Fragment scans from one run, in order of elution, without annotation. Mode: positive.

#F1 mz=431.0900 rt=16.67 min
341.0490 (24.5%) / 342.0335 (32.3%) / 342.9865 (100.0%) / 359.0180 (4.1%) / 360.1121 (7.2%) / 361.0002 (23.3%)

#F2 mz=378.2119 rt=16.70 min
99.0530 (55.6%) / 101.0561 (29.5%) / 115.0799 (65.8%) / 123.1350 (45.8%) / 141.1720 (39.5%) / 157.0803 (59.6%) / 248.2395 (40.3%) / 343.0459 (36.6%) / 360.2802 (100.0%) / 361.1758 (76.0%)

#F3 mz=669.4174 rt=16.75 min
295.2100 (6.8%) / 351.1064 (8.7%) / 365.2114 (7.3%) / 441.2649 (5.5%) / 539.2252 (10.5%) / 549.5555 (15.8%) / 571.6128 (80.1%) / 581.2833 (5.8%) / 611.4368 (100.0%) / 651.6268 (6.0%)

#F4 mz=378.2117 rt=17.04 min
95.1311 (30.2%) / 101.1368 (35.1%) / 113.1261 (53.6%) / 115.1347 (51.6%) / 123.0690 (47.5%) / 141.1083 (41.0%) / 157.0642 (52.9%) / 248.2448 (49.9%) / 360.3033 (100.0%) / 361.2757 (88.5%)

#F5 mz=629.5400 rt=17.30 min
203.1950 (3.6%) / 269.2701 (5.7%) / 270.2569 (6.4%) / 341.3881 (94.8%) / 342.3275 (100.0%) / 343.2888 (17.6%)

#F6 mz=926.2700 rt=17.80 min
355.0916 (42.2%) / 356.0725 (19.3%) / 357.1717 (26.6%) / 371.1889 (19.1%) / 429.0688 (46.3%) / 430.1191 (39.3%) / 431.0914 (49.3%) / 445.0759 (17.4%) / 890.7564 (39.0%) / 891.4252 (100.0%)

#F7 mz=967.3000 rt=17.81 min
439.3473 (28.8%) / 775.5059 (28.0%) / 837.5945 (31.2%) / 849.7014 (47.2%) / 889.3492 (36.8%) / 906.8405 (44.4%) / 907.8802 (37.5%) / 931.7079 (28.8%) / 950.0321 (100.0%) / 950.8025 (35.4%)

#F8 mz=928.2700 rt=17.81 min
355.0992 (15.3%) / 356.1638 (20.0%) / 357.1732 (23.7%) / 429.2188 (18.3%) / 430.1541 (18.8%) / 431.1141 (48.9%) / 432.1172 (25.0%) / 433.2002 (18.0%) / 892.1366 (13.1%) / 893.3418 (100.0%)

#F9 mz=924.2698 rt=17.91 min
149.0449 (11.5%) / 266.9995 (12.0%) / 281.0516 (22.4%) / 283.0190 (34.9%) / 285.0095 (39.6%) / 299.0616 (27.5%) / 341.0178 (48.4%) / 355.0700 (100.0%) / 359.0284 (41.7%) / 429.0905 (13.8%)

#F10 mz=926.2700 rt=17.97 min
281.1424 (12.0%) / 355.2097 (26.2%) / 356.1737 (21.5%) / 357.0796 (13.7%) / 371.1078 (15.3%) / 429.1708 (45.0%) / 430.1756 (35.0%) / 431.0960 (39.9%) / 447.2796 (11.9%) / 891.2621 (100.0%)

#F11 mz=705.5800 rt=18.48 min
184.0734 (100.0%) / 185.0769 (25.8%) / 186.0776 (12.1%)

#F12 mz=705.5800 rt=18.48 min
184.0212 (100.0%) / 185.0627 (29.6%) / 186.0545 (9.2%) / 686.6270 (3.1%) / 687.6431 (10.4%)

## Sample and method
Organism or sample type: Homo sapiens
Instrument: LTQ Orbitrap Velos
Study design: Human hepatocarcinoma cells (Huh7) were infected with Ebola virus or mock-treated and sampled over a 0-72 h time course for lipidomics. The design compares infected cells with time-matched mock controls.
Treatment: Ebola virus infection
Extract: chloroform/methanol lipid phase (MPLEx)
Time: 24 h
Material: hepatocarcinoma cell line cells
Method: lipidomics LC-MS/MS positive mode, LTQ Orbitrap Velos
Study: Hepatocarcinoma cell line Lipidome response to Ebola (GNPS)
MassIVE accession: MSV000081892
